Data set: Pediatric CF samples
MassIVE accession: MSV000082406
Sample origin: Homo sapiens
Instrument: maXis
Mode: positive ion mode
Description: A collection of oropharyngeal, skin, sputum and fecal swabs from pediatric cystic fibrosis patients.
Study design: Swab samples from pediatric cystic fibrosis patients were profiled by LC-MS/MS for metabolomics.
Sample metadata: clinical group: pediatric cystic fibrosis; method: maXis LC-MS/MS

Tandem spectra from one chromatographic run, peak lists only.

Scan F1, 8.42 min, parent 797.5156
[
118.0702 | 2
184.0703 | 19
185.0766 | 2
199.1309 | 2
265.0977 | 4
337.1035 | 15
338.1151 | 3
339.2415 | 3
349.2092 | 2
365.1360 | 3
365.2542 | 2
367.1056 | 2
401.2724 | 4
402.2699 | 2
405.2946 | 4
411.1351 | 3
413.3654 | 3
417.2950 | 4
419.2729 | 8
423.1685 | 2
441.2710 | 4
445.2296 | 2
445.3102 | 3
445.3808 | 2
446.3181 | 3
459.3324 | 2
477.3271 | 2
481.3648 | 2
483.3785 | 3
489.3440 | 3
495.3882 | 2
536.4263 | 2
551.2997 | 4
776.5239 | 2
777.5330 | 5
797.5135 | 100
]

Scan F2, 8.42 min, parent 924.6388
[
45.0287 | 2
141.1612 | 4
177.1095 | 3
178.1167 | 3
185.1847 | 8
221.1354 | 2
273.2408 | 8
317.2685 | 2
379.2822 | 2
449.3020 | 2
459.2687 | 3
503.2922 | 7
547.3137 | 2
567.3173 | 3
567.3721 | 5
609.3184 | 3
617.3543 | 3
907.6102 | 38
908.6126 | 21
909.6133 | 7
921.6074 | 3
922.0070 | 100
922.5476 | 3
923.0139 | 21
]

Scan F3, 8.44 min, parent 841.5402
[
179.1077 | 3
184.0695 | 4
266.1662 | 2
273.2447 | 3
275.2226 | 2
309.2732 | 3
317.0777 | 2
323.0831 | 2
329.2367 | 2
331.2569 | 5
337.1035 | 4
365.1325 | 3
365.2598 | 3
368.1919 | 2
374.2358 | 2
379.2784 | 3
411.1357 | 2
421.2804 | 2
445.3227 | 2
459.3067 | 2
483.2995 | 2
483.3466 | 2
484.3824 | 2
485.3614 | 3
495.2633 | 4
497.2700 | 5
499.2997 | 3
508.2788 | 2
519.3304 | 2
533.3859 | 2
574.6282 | 2
579.8845 | 2
721.4587 | 2
820.5562 | 5
821.5612 | 5
841.5402 | 100
]

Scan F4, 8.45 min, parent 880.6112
[
141.1601 | 22
151.1083 | 6
177.1076 | 10
185.1861 | 12
186.1877 | 4
229.2118 | 18
273.2394 | 5
275.0826 | 5
331.2554 | 6
332.2561 | 5
337.1002 | 5
349.2079 | 7
379.2811 | 7
405.7289 | 4
415.2396 | 10
437.9955 | 5
459.2629 | 10
495.2527 | 5
495.3598 | 6
497.3296 | 4
499.3575 | 17
500.3154 | 7
501.3625 | 5
503.3089 | 9
504.3133 | 8
523.2272 | 5
523.2872 | 6
563.2867 | 7
565.3333 | 5
599.3624 | 6
723.4236 | 5
863.5812 | 100
864.5862 | 48
865.5893 | 21
877.5498 | 19
878.5432 | 4
]

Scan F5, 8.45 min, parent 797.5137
[
128.0744 | 2
142.9341 | 2
147.1113 | 2
151.1073 | 3
164.9159 | 3
184.0698 | 17
185.0643 | 2
274.2409 | 2
323.0716 | 3
337.1015 | 10
345.2398 | 2
366.1452 | 3
367.1121 | 4
379.2799 | 3
401.2610 | 5
401.2855 | 4
412.1381 | 2
413.2591 | 3
413.2904 | 2
417.2890 | 4
418.3197 | 3
419.3110 | 6
431.3716 | 2
443.2651 | 2
445.2445 | 2
457.3278 | 4
483.3794 | 6
484.3908 | 4
489.3411 | 4
569.4210 | 3
714.7642 | 2
776.5259 | 5
793.4445 | 3
794.4861 | 3
795.4166 | 2
797.5139 | 100
]

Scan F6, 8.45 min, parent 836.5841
[
85.0953 | 10
124.9942 | 8
133.0818 | 9
141.1602 | 16
169.0261 | 8
177.1080 | 11
184.0717 | 11
229.2149 | 13
257.0901 | 5
273.2401 | 13
283.1753 | 5
304.1734 | 6
325.1266 | 7
345.1334 | 6
365.1384 | 8
379.2821 | 11
415.2415 | 7
459.2717 | 10
477.3322 | 6
478.3379 | 14
479.3460 | 17
480.3484 | 10
481.3154 | 8
483.3378 | 6
493.3293 | 6
495.2562 | 12
499.3520 | 5
503.2914 | 8
523.2859 | 15
601.3074 | 10
679.3979 | 8
819.5568 | 100
820.5626 | 35
821.5604 | 10
833.5391 | 9
834.5279 | 12
]

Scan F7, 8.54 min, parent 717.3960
[
337.1021 | 100
338.1062 | 20
339.1074 | 3
403.2809 | 10
404.2838 | 3
]

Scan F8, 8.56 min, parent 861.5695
[
403.2810 | 8
404.2812 | 2
481.2754 | 100
482.2783 | 28
483.2794 | 5
483.3754 | 10
]

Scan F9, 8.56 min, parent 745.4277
[
184.0717 | 8
365.1338 | 100
365.2646 | 3
366.1373 | 25
367.1333 | 3
403.2801 | 27
404.2831 | 4
731.5020 | 3
]

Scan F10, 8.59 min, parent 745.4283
[
184.0705 | 14
185.0731 | 3
306.2757 | 4
337.1037 | 2
365.1343 | 100
366.1388 | 27
367.1437 | 5
377.2643 | 3
403.2788 | 40
404.2799 | 5
435.2046 | 3
731.5042 | 7
732.5099 | 2
]

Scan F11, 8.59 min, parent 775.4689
[
125.0141 | 4
134.0834 | 5
145.0943 | 3
161.0201 | 3
184.0701 | 51
185.0712 | 5
221.1186 | 3
251.1681 | 3
277.2112 | 4
305.1333 | 3
337.1033 | 5
365.1356 | 3
377.2626 | 9
393.2695 | 3
395.2528 | 3
398.3228 | 3
399.2485 | 21
403.2802 | 54
404.2791 | 6
413.3900 | 3
419.2644 | 3
419.3139 | 8
420.3129 | 4
421.2169 | 4
423.3021 | 5
432.3167 | 4
461.3166 | 3
462.3164 | 3
463.3175 | 3
605.3839 | 3
634.8998 | 3
657.4468 | 3
713.3939 | 3
773.3984 | 5
773.5169 | 7
775.4670 | 100
]

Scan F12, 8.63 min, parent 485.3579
[
93.0644 | 6
126.0890 | 7
153.0851 | 8
159.1126 | 7
175.1127 | 6
181.1163 | 5
183.0949 | 6
190.1153 | 5
191.1008 | 5
191.1703 | 9
194.1301 | 7
199.1200 | 6
202.1721 | 5
205.1183 | 8
212.1440 | 6
227.1647 | 5
279.0494 | 7
293.2222 | 7
301.2806 | 6
313.2834 | 7
325.2002 | 8
332.2228 | 8
363.2670 | 8
364.1571 | 5
369.2905 | 5
377.2150 | 5
393.3167 | 6
398.3101 | 6
424.4438 | 6
430.3333 | 8
457.3036 | 6
466.4373 | 6
483.3070 | 11
483.3366 | 15
483.3786 | 56
485.3509 | 100
]

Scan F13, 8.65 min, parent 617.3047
[
133.0936 | 5
143.0798 | 4
147.1130 | 3
164.9197 | 4
169.0187 | 4
177.0246 | 4
179.0638 | 9
180.0686 | 4
180.9846 | 6
195.0589 | 7
259.0299 | 29
261.1087 | 16
269.1315 | 37
270.1369 | 5
275.0247 | 17
315.0937 | 57
316.0952 | 13
317.1803 | 5
318.1654 | 4
321.0514 | 5
331.0935 | 6
333.0989 | 6
351.1440 | 4
365.1338 | 4
389.1679 | 23
390.1659 | 7
431.1036 | 5
487.1618 | 4
515.2391 | 8
543.2280 | 7
561.2447 | 10
562.2457 | 4
614.4251 | 5
615.4224 | 9
615.5297 | 20
617.3029 | 100
]

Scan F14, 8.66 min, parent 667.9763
[
117.0862 | 37
133.0779 | 7
137.1078 | 8
149.0545 | 6
157.1047 | 10
166.1193 | 8
175.1301 | 51
176.1328 | 5
177.1206 | 6
193.1383 | 6
233.1725 | 42
244.1569 | 7
271.1856 | 7
273.1823 | 10
279.2246 | 6
283.1663 | 7
283.2599 | 15
284.2617 | 9
291.2187 | 10
325.1947 | 39
326.1915 | 7
331.2054 | 9
337.1023 | 20
338.0997 | 8
347.2506 | 30
349.2570 | 8
357.2445 | 8
365.1292 | 60
366.1357 | 19
389.2408 | 12
447.2891 | 21
465.3763 | 6
563.3779 | 11
564.3797 | 7
665.4373 | 100
666.4359 | 47
]

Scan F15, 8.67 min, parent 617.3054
[
167.0661 | 5
173.1261 | 4
177.0209 | 6
179.0647 | 9
195.0324 | 4
195.0611 | 5
213.0689 | 3
259.0264 | 11
261.1071 | 6
269.1356 | 27
275.0277 | 9
287.0949 | 4
293.0598 | 3
315.0953 | 38
316.0979 | 5
317.0091 | 3
317.1752 | 7
331.0880 | 10
333.1045 | 5
333.2709 | 6
337.1081 | 3
349.0985 | 4
351.1386 | 5
377.2625 | 3
389.1710 | 21
443.1736 | 4
487.1638 | 3
515.2358 | 5
543.2244 | 10
561.2371 | 15
562.2559 | 4
614.4064 | 4
615.4178 | 10
615.4504 | 10
615.5322 | 13
617.3027 | 100
]

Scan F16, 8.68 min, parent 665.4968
[
108.0831 | 13
115.0731 | 16
117.0857 | 22
157.1236 | 7
173.1122 | 8
175.1314 | 40
176.1368 | 11
186.1208 | 15
215.1597 | 9
233.1723 | 32
251.1791 | 12
273.1839 | 17
291.2199 | 12
325.2004 | 30
329.2408 | 9
331.2202 | 13
337.1037 | 100
338.1032 | 45
339.1135 | 16
347.2533 | 21
348.2593 | 12
349.2620 | 11
353.0756 | 8
365.1352 | 50
366.1339 | 10
389.2532 | 13
407.2997 | 22
442.3299 | 9
445.2725 | 8
447.2965 | 9
505.3319 | 8
523.3732 | 9
563.3718 | 17
645.4533 | 9
663.4078 | 9
663.4615 | 8
]

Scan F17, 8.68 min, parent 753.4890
[
117.0647 | 3
149.0594 | 4
169.0277 | 3
184.0675 | 16
187.1360 | 3
235.1267 | 3
279.0534 | 4
309.2791 | 5
323.0508 | 3
323.0863 | 9
324.2540 | 3
335.2577 | 3
337.0978 | 7
357.2680 | 3
365.1306 | 5
371.2527 | 4
377.2630 | 14
393.2018 | 3
397.3152 | 3
401.2808 | 6
402.2988 | 4
403.2814 | 22
404.2908 | 3
411.2894 | 3
429.2771 | 4
435.2544 | 3
437.3049 | 4
438.2297 | 3
445.3091 | 6
446.3139 | 4
565.3935 | 3
733.5076 | 4
750.4484 | 3
751.3972 | 3
751.4927 | 3
753.4870 | 100
]

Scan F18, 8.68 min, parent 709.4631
[
97.0539 | 3
120.0665 | 3
123.1108 | 3
164.9150 | 4
178.1201 | 4
184.0705 | 8
200.1323 | 2
226.0548 | 3
239.1493 | 3
277.2173 | 4
279.0549 | 5
279.2110 | 2
283.2089 | 2
303.1147 | 3
315.0266 | 2
315.2320 | 3
319.1817 | 3
323.0851 | 3
337.1053 | 7
338.1062 | 5
339.2525 | 5
340.3333 | 3
357.2568 | 11
361.1954 | 2
365.1332 | 69
366.1372 | 13
377.2693 | 4
380.3755 | 2
395.3528 | 4
401.2871 | 6
419.2242 | 6
521.3518 | 3
707.2836 | 3
707.4540 | 5
707.4947 | 6
709.4611 | 100
]

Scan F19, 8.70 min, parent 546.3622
[
151.0711 | 4
169.0453 | 8
177.0513 | 19
179.0671 | 21
195.0616 | 8
197.0765 | 5
205.0487 | 12
207.0619 | 26
208.0643 | 3
221.1128 | 2
223.0576 | 65
224.0617 | 7
225.0717 | 6
233.0406 | 4
241.0701 | 13
242.0718 | 2
251.0527 | 100
251.1262 | 3
252.0553 | 14
253.0564 | 3
269.0633 | 28
270.0662 | 5
279.1200 | 16
280.1216 | 2
297.1302 | 8
307.1166 | 10
325.1269 | 10
326.1305 | 3
337.1019 | 3
381.1876 | 7
]

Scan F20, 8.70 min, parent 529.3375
[
91.0531 | 6
109.0681 | 5
133.0602 | 5
135.0757 | 9
159.1151 | 15
167.0643 | 6
169.0473 | 7
177.0530 | 25
179.0645 | 27
195.0621 | 21
197.0763 | 6
205.0466 | 21
207.0605 | 25
213.0787 | 5
221.1112 | 9
223.0583 | 93
224.0604 | 26
225.0722 | 6
241.0701 | 10
251.0520 | 100
252.0562 | 15
253.0590 | 9
255.1903 | 5
261.1117 | 7
269.0626 | 32
270.0673 | 7
279.1228 | 10
297.1332 | 9
307.1180 | 7
313.2336 | 6
321.2382 | 12
329.2088 | 5
391.2983 | 5
485.2896 | 6
526.3956 | 5
526.4818 | 7
]

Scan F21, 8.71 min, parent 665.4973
[
99.0764 | 13
108.0835 | 18
115.0709 | 12
117.0865 | 26
145.0844 | 8
157.1193 | 39
175.1267 | 45
186.1149 | 11
215.1625 | 15
233.1727 | 44
250.1404 | 13
267.1174 | 8
270.7029 | 8
275.1717 | 8
279.2271 | 18
291.2113 | 9
325.1973 | 43
325.2680 | 18
326.1976 | 10
331.2035 | 13
337.1081 | 100
338.1064 | 84
339.1127 | 23
347.2559 | 38
348.2527 | 26
349.2592 | 28
351.2171 | 9
357.2615 | 13
365.1350 | 57
366.1371 | 10
389.2462 | 10
411.8758 | 9
447.3030 | 19
564.3873 | 8
621.4141 | 10
663.4647 | 20
]

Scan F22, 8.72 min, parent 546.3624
[
151.0709 | 4
169.0456 | 5
177.0509 | 22
179.0669 | 19
195.0629 | 9
197.0779 | 3
205.0471 | 14
207.0626 | 21
213.0724 | 2
223.0572 | 67
224.0615 | 7
225.0706 | 4
233.0423 | 5
241.0687 | 14
251.0525 | 100
252.0561 | 12
269.0632 | 31
270.0688 | 4
279.1209 | 13
297.1307 | 5
307.1144 | 7
325.1275 | 13
337.1023 | 2
381.1902 | 3
]

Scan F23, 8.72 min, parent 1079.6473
[
549.3087 | 3
551.3166 | 100
552.3218 | 27
553.3217 | 11
]

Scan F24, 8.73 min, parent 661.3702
[
134.1118 | 2
177.1060 | 2
229.2084 | 2
337.1023 | 100
338.1090 | 21
339.1099 | 4
347.2551 | 36
348.2597 | 5
421.3481 | 2
643.4582 | 2
644.4544 | 2
659.4284 | 2
659.4652 | 3
]

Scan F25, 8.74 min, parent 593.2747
[
115.0701 | 1
143.1028 | 1
148.1221 | 1
152.9934 | 1
162.9778 | 1
177.1572 | 1
177.1937 | 1
180.9871 | 1
233.0769 | 2
255.1252 | 1
263.0005 | 1
411.3624 | 2
412.3673 | 1
446.2076 | 1
447.2137 | 1
459.2232 | 1
460.2280 | 2
461.2291 | 3
462.2321 | 1
473.2196 | 1
492.2544 | 1
504.2149 | 1
505.2144 | 1
519.2338 | 2
520.2532 | 1
533.2555 | 19
534.2554 | 7
535.2458 | 3
565.2517 | 1
565.2988 | 1
566.2376 | 1
590.4299 | 1
591.2723 | 2
591.3635 | 1
591.4106 | 1
593.2747 | 100
]

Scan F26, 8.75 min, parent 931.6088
[
177.1049 | 2
337.0999 | 12
416.2579 | 3
539.2364 | 3
549.2989 | 3
551.2360 | 3
551.3168 | 100
551.5154 | 2
552.3196 | 29
553.3283 | 5
591.3109 | 2
615.5297 | 4
616.5300 | 4
617.3044 | 3
929.6019 | 4
]

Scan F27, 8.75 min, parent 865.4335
[
154.1236 | 2
157.0783 | 2
177.1082 | 4
182.1944 | 2
185.1926 | 2
211.0751 | 2
252.2036 | 2
277.2205 | 2
279.2298 | 2
337.1046 | 3
365.1305 | 3
377.2695 | 2
381.3064 | 2
397.2319 | 2
403.2787 | 11
404.2892 | 4
469.3214 | 3
481.2884 | 4
481.3457 | 2
483.3378 | 3
483.3795 | 10
485.2400 | 2
485.3575 | 13
486.3636 | 5
487.3436 | 3
549.3055 | 3
551.3151 | 100
551.4302 | 2
552.3239 | 31
553.3215 | 4
555.3149 | 3
861.6064 | 2
863.5316 | 3
863.6121 | 6
]

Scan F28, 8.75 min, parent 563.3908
[
121.0700 | 4
131.0770 | 5
149.0913 | 5
151.0731 | 4
162.0940 | 4
163.0718 | 5
165.0847 | 22
168.0989 | 4
169.1212 | 5
177.0945 | 4
179.1013 | 9
207.0949 | 21
207.1329 | 100
208.1052 | 5
208.1358 | 10
215.1213 | 7
221.0896 | 4
221.1607 | 5
241.1144 | 5
249.1088 | 7
249.1446 | 5
251.1212 | 44
255.1188 | 4
259.1493 | 5
261.1085 | 7
265.1412 | 4
267.1141 | 4
267.1500 | 12
325.1989 | 12
335.2034 | 5
347.1678 | 6
347.1953 | 7
448.2955 | 4
560.4213 | 8
561.3944 | 9
563.3941 | 8
]

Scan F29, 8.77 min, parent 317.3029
[
77.0305 | 13
95.0491 | 9
105.0291 | 100
106.0460 | 9
131.0843 | 6
149.0564 | 76
150.0596 | 17
169.0986 | 8
213.1097 | 10
240.0806 | 7
299.1245 | 5
]

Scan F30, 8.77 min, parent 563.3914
[
109.0664 | 6
113.0551 | 5
124.0457 | 8
125.0557 | 5
165.0852 | 7
167.0651 | 5
169.0199 | 6
182.1363 | 4
189.1609 | 6
205.1162 | 5
207.0938 | 10
207.1325 | 100
208.1039 | 15
208.1363 | 16
215.1268 | 11
239.1445 | 6
249.1452 | 18
250.1488 | 7
251.1190 | 27
261.1395 | 9
267.1553 | 18
284.0774 | 5
298.1421 | 6
325.1910 | 5
331.2191 | 7
337.2368 | 11
377.2127 | 5
421.3231 | 5
426.3299 | 5
441.2770 | 5
520.3041 | 6
560.4237 | 6
561.3210 | 5
561.3599 | 7
561.3857 | 7
563.3831 | 15
]

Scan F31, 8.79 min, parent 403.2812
[
81.0631 | 6
93.0583 | 6
95.0316 | 8
98.0580 | 8
109.0622 | 12
111.1110 | 5
120.0780 | 22
121.0589 | 6
121.0795 | 5
122.0655 | 5
137.0558 | 100
137.0940 | 9
138.0638 | 26
139.0568 | 7
143.0878 | 9
144.0874 | 6
150.0915 | 8
155.0644 | 6
163.0711 | 20
163.1103 | 8
167.0865 | 4
169.0876 | 5
177.0860 | 30
178.0948 | 5
180.1809 | 6
185.1307 | 5
191.1053 | 8
191.1445 | 6
200.2005 | 5
203.0903 | 7
209.1496 | 8
287.0920 | 5
329.2302 | 6
352.3100 | 5
367.2658 | 6
401.3143 | 9
]

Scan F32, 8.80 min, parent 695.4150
[
309.2771 | 16
337.1033 | 100
338.1083 | 19
339.1013 | 2
339.2870 | 2
355.2665 | 5
365.1349 | 17
366.1420 | 3
379.2765 | 3
381.2957 | 8
382.3038 | 2
]

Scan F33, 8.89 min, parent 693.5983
[
117.0863 | 3
337.1021 | 52
338.1035 | 11
339.2855 | 2
351.2845 | 100
352.2876 | 16
353.2861 | 2
365.1340 | 26
365.3010 | 76
366.1395 | 5
366.3048 | 17
379.2778 | 17
380.2813 | 3
690.4941 | 2
]

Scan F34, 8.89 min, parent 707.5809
[
351.2839 | 43
352.2864 | 8
365.1308 | 3
365.3007 | 17
366.3014 | 2
377.2999 | 2
379.2789 | 100
380.2838 | 19
381.2914 | 6
705.3810 | 4
]

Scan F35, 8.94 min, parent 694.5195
[
115.0702 | 4
117.0852 | 11
133.0813 | 4
157.1221 | 6
159.1353 | 3
175.1291 | 13
186.1214 | 6
215.1594 | 4
227.1247 | 3
233.1728 | 11
279.1540 | 4
282.2816 | 4
291.2098 | 7
293.2058 | 4
320.6864 | 3
337.1023 | 100
338.1067 | 8
339.1038 | 4
339.2862 | 6
349.2605 | 5
351.2856 | 22
352.2888 | 5
364.2790 | 4
365.1330 | 73
365.2985 | 13
366.1373 | 22
366.3020 | 5
379.2753 | 3
389.2498 | 3
407.3029 | 3
505.3267 | 5
621.4241 | 4
679.4761 | 3
691.4150 | 5
691.4752 | 7
692.4801 | 6
]

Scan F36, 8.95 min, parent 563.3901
[
97.0631 | 6
109.0951 | 5
111.1056 | 4
121.0958 | 5
123.1108 | 3
125.0545 | 5
125.0894 | 6
135.1134 | 12
137.1290 | 4
149.1310 | 9
151.1483 | 4
153.1215 | 4
164.1487 | 5
165.0850 | 16
167.1436 | 4
171.0612 | 4
191.1772 | 4
207.0966 | 27
207.1323 | 100
208.0991 | 8
208.1364 | 10
247.2391 | 6
249.1419 | 15
251.1219 | 30
252.1257 | 9
253.1308 | 5
265.2491 | 14
266.1510 | 4
266.2548 | 6
267.1528 | 28
309.2775 | 37
310.2790 | 4
337.2255 | 4
349.2679 | 4
529.4970 | 4
561.4144 | 5
]

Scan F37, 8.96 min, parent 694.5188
[
108.0786 | 3
115.0723 | 8
117.0876 | 2
157.1177 | 6
175.1306 | 6
204.1544 | 3
233.1748 | 5
261.2146 | 4
277.2091 | 3
291.2128 | 2
320.1631 | 2
337.1046 | 25
338.1100 | 3
349.2675 | 14
350.2686 | 7
351.2848 | 27
352.2939 | 2
356.2657 | 4
365.1342 | 100
365.2978 | 12
366.1396 | 21
367.1370 | 5
369.3145 | 4
383.2344 | 4
389.2484 | 4
425.3065 | 4
505.3201 | 3
554.3541 | 2
621.4195 | 3
658.4908 | 3
661.4675 | 2
675.5068 | 2
691.3596 | 2
691.4231 | 6
691.5105 | 10
692.4904 | 3
]

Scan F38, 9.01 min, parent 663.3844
[
334.3096 | 9
335.3091 | 2
337.1021 | 100
338.1047 | 18
339.1062 | 3
349.2694 | 13
350.2740 | 4
]

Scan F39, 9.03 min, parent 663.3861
[
337.1030 | 100
338.1057 | 21
339.1065 | 5
349.2688 | 14
350.2704 | 5
357.2667 | 3
661.4379 | 2
661.4747 | 2
]

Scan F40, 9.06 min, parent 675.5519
[
99.0409 | 8
105.0316 | 8
109.0836 | 7
159.1242 | 8
162.1327 | 7
175.0894 | 8
187.1122 | 9
201.1196 | 7
249.1853 | 7
277.0665 | 13
305.0622 | 10
316.1003 | 7
321.0612 | 8
321.1703 | 8
323.0785 | 10
337.1063 | 70
339.0780 | 7
341.2270 | 7
347.1806 | 7
349.2085 | 6
349.2680 | 100
350.2715 | 27
353.1196 | 8
359.2612 | 7
363.1747 | 7
365.1329 | 86
366.1377 | 24
367.2162 | 7
380.1904 | 7
389.1661 | 10
393.1462 | 7
393.2978 | 43
394.3035 | 8
673.3651 | 18
673.4350 | 14
673.4839 | 19
]
